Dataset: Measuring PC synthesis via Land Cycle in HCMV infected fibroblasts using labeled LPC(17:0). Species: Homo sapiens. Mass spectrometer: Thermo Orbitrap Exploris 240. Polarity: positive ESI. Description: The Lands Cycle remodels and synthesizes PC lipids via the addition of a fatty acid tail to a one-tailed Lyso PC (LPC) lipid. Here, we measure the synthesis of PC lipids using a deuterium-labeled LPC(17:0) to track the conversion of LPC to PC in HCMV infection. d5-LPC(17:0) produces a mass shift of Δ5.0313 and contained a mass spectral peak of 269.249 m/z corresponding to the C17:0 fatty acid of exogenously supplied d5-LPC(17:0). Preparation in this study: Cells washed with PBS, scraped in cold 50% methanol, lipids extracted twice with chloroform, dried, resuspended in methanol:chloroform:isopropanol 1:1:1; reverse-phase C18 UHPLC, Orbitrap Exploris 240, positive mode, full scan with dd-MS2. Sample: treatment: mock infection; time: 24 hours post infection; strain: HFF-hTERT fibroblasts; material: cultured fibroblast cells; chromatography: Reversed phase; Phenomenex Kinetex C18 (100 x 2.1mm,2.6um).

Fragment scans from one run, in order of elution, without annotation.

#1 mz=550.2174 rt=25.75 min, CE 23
189.1248(820)
217.8495(779)
243.2090(911)
274.7011(1000)
298.8561(863)
315.9745(828)

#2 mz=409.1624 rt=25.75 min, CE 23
57.9649(188)
137.0301(163)
263.7249(177)
304.2084(149)
409.1596(1000)

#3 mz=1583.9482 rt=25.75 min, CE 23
157.0085(766)
192.2285(760)
192.5154(673)
229.4016(822)
232.5060(870)
320.6662(738)
434.5720(783)
805.9344(1000)
1139.0295(912)
1173.4514(824)

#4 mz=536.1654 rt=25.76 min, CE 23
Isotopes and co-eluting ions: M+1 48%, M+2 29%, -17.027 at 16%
71.0129(160)
79.0495(166)
127.8955(177)
167.0555(233)
281.0520(307)
282.2425(174)
299.0616(1000)
306.0381(185)
359.0278(207)
376.6863(169)
415.0361(583)
503.1069(345)
532.8147(161)

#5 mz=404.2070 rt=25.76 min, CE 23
53.9636(995)
55.0343(869)
59.0334(938)
164.0651(904)
195.9821(955)
278.3445(954)
379.9059(1000)

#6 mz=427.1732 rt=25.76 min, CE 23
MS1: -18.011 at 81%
54.9893(139)
92.9355(134)
294.8066(139)
296.9410(138)
427.1717(1000)

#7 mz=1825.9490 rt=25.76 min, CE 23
203.8071(797)
212.6610(830)
260.8785(826)
644.1147(775)
870.4977(1000)
950.2899(828)
1281.3810(794)

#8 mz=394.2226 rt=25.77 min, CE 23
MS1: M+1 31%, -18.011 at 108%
52.5333(845)
53.8457(1000)
77.5133(880)
82.4298(850)
90.1300(921)
150.7847(922)
169.7492(989)

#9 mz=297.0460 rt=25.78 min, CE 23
58.0056(353)
62.8913(291)
81.9013(260)
83.0952(321)
155.9582(366)
245.2166(301)
297.0459(1000)

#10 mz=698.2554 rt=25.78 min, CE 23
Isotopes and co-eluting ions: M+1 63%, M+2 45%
88.9782(446)
130.1360(306)
146.0365(314)
221.0851(552)
239.0951(985)
295.1033(860)
369.1228(1000)
487.2994(380)
638.4118(329)
647.8318(309)
654.0413(359)
674.9802(325)

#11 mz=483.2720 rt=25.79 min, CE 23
101.0156(836)
111.8606(836)
343.6707(1000)
408.0144(897)

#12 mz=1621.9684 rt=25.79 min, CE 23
272.3781(260)
299.2660(281)
342.1972(271)
446.2548(257)
660.4966(277)
834.1053(284)
1224.6067(277)
1441.1445(261)
1621.9630(1000)

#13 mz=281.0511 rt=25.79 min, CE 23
148.1385(294)
240.8961(362)
277.6975(381)
281.0510(1000)

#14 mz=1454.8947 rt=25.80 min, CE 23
152.8486(473)
163.9804(481)
202.0886(1000)
294.2834(487)
365.0337(487)
379.0683(596)
458.3339(628)
463.2166(442)
502.8288(513)
980.5016(498)
1004.2454(487)
1207.0736(673)

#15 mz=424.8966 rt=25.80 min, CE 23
100.0547(895)
114.0039(853)
213.8204(1000)

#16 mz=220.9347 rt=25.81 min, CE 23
85.0282(222)
90.9766(948)
95.0103(206)
203.0854(1000)

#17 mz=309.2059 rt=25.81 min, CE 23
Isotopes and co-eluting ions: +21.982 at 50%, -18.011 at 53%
81.9794(1000)
157.1781(893)
222.0590(984)
222.8156(912)
255.1075(808)

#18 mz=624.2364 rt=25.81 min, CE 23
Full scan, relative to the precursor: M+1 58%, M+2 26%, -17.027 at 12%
191.8740(568)
196.2084(577)
230.1558(600)
265.8043(599)
295.1031(1000)
580.9590(655)

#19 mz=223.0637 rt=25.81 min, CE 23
109.9991(107)
111.0617(89)
223.0635(1000)

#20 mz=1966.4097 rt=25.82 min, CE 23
181.1719(665)
202.0887(1000)
271.1227(533)
307.1212(565)
398.7089(613)
1418.2223(718)
1450.5854(599)

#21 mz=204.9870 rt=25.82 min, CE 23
88.9782(165)
204.9869(1000)

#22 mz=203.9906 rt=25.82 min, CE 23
58.9236(140)
74.0787(127)
165.9523(143)
203.9906(1000)

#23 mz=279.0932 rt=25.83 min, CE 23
80.9480(341)
100.9323(245)
177.9344(233)
198.0514(267)
206.0863(259)
279.0932(1000)

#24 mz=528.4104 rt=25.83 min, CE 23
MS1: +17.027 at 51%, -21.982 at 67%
72.9047(716)
85.9441(771)
378.2379(910)
472.8247(1000)

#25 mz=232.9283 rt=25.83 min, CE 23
82.0542(653)
137.1517(698)
153.1720(708)
232.9292(1000)

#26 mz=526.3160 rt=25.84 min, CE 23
114.0705(764)
149.9430(894)
448.1207(1000)
500.2127(848)
507.1071(942)

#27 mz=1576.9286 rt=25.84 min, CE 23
191.4595(947)
191.5585(968)
386.0431(927)
397.3999(833)
421.9472(961)
443.7263(873)
462.6203(982)
540.8201(899)
687.7375(940)
1032.1304(1000)

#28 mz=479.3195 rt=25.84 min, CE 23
98.9582(890)
127.0241(1000)
139.8515(917)
146.1654(962)

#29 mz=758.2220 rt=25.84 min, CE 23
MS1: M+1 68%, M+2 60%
149.0453(103)
167.0554(80)
221.0848(167)
225.0432(97)
239.0947(241)
281.0508(371)
295.1042(101)
299.0618(1000)
300.0619(46)
341.0183(58)
355.0697(434)
359.0287(377)
415.0363(599)
429.0890(765)
503.1081(629)
549.7929(50)
758.2211(108)

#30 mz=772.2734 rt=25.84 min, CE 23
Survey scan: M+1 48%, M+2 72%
110.9386(957)
122.0386(1000)
260.1643(858)
319.3402(808)
447.9996(740)
594.9539(830)
628.3649(725)

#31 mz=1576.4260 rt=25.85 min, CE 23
202.3910(616)
272.0927(823)
337.2885(632)
358.6904(747)
507.3551(1000)
567.1977(781)
1019.6833(674)

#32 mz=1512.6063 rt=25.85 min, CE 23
158.4931(821)
169.2890(881)
170.6536(766)
224.3266(877)
248.2954(1000)
286.7251(728)
305.0733(787)
386.2565(856)
484.1387(928)
598.2842(837)
1403.8257(898)

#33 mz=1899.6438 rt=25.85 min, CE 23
152.9358(720)
193.9269(794)
306.5143(953)
347.5823(765)
415.9428(849)
556.7354(894)
586.9617(845)
611.9093(741)
700.0010(784)
1053.2362(921)
1347.7345(769)
1363.1869(1000)
1478.7919(850)
1777.6115(1000)

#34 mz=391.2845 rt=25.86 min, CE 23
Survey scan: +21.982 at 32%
80.0144(682)
113.9066(1000)
383.8167(780)

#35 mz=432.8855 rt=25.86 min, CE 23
64.0452(881)
115.8658(812)
201.0685(782)
210.8161(1000)
226.0159(787)
290.0474(864)
294.9670(818)
300.8916(825)

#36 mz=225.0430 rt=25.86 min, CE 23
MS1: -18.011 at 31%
139.0515(244)
155.1246(276)
225.0430(1000)

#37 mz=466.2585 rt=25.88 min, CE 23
64.0263(905)
85.0311(873)
90.0281(1000)
129.0538(934)
132.9989(922)
281.9079(781)
281.9385(843)
316.1164(851)

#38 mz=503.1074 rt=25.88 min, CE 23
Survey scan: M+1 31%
149.0452(178)
158.0026(143)
167.0555(229)
281.0520(215)
299.0620(1000)
359.0277(233)
369.4450(156)
415.0364(453)

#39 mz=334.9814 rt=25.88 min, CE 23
70.9637(433)
83.9400(523)
88.9782(567)
102.0630(503)
125.0346(561)
205.0235(1000)

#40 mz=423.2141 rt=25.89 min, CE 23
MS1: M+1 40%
51.5369(77)
52.3433(69)
61.3758(64)
62.6552(74)
64.2788(69)
75.5025(88)
80.9740(72)
110.5665(81)
423.2139(1000)

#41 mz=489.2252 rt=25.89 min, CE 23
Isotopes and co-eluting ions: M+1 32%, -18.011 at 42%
98.0933(55)
121.0630(63)
240.8422(55)
305.8907(58)
368.0034(65)
376.7079(63)
400.9827(85)
418.9953(96)
487.5404(69)
489.2244(1000)

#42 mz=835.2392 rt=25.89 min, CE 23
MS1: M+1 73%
102.2610(532)
132.8027(534)
261.1765(556)
357.0702(1000)
407.9992(514)

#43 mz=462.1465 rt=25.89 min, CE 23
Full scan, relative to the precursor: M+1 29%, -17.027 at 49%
95.0714(793)
126.0100(1000)
238.8083(965)
254.9923(816)

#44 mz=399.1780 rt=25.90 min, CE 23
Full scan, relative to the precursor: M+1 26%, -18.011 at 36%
50.9460(22)
93.8747(25)
116.9130(23)
123.1538(22)
154.1694(21)
189.1054(24)
269.2927(21)
316.2650(23)
399.1775(1000)

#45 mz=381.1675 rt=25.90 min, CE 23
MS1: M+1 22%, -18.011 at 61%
54.0499(52)
59.0551(58)
161.0076(57)
209.1322(62)
239.7718(61)
381.1675(1000)

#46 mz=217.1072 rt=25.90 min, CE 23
51.9745(115)
59.9945(127)
84.0940(114)
155.0700(187)
184.9828(126)
217.1070(1000)

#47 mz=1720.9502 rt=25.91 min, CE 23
166.3750(729)
214.4918(806)
262.1629(684)
262.5404(712)
304.1741(781)
437.5579(862)
462.5115(758)
498.0851(817)
624.7467(843)
640.2667(778)
1593.3638(1000)
1599.2953(935)

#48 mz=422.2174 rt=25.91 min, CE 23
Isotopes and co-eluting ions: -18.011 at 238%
50.9806(970)
87.0831(1000)
122.0147(969)
133.1269(921)

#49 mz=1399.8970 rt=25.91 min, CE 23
145.0150(770)
518.5029(1000)
647.3009(887)
827.4188(930)

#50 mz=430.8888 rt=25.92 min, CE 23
57.0693(666)
75.0545(595)
242.7265(650)
326.0781(745)
354.8437(590)
361.0279(1000)

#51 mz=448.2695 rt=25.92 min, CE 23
50.7930(668)
87.8258(694)
92.7888(688)
104.0534(662)
139.1282(699)
144.0266(1000)
151.6219(606)
194.5652(620)
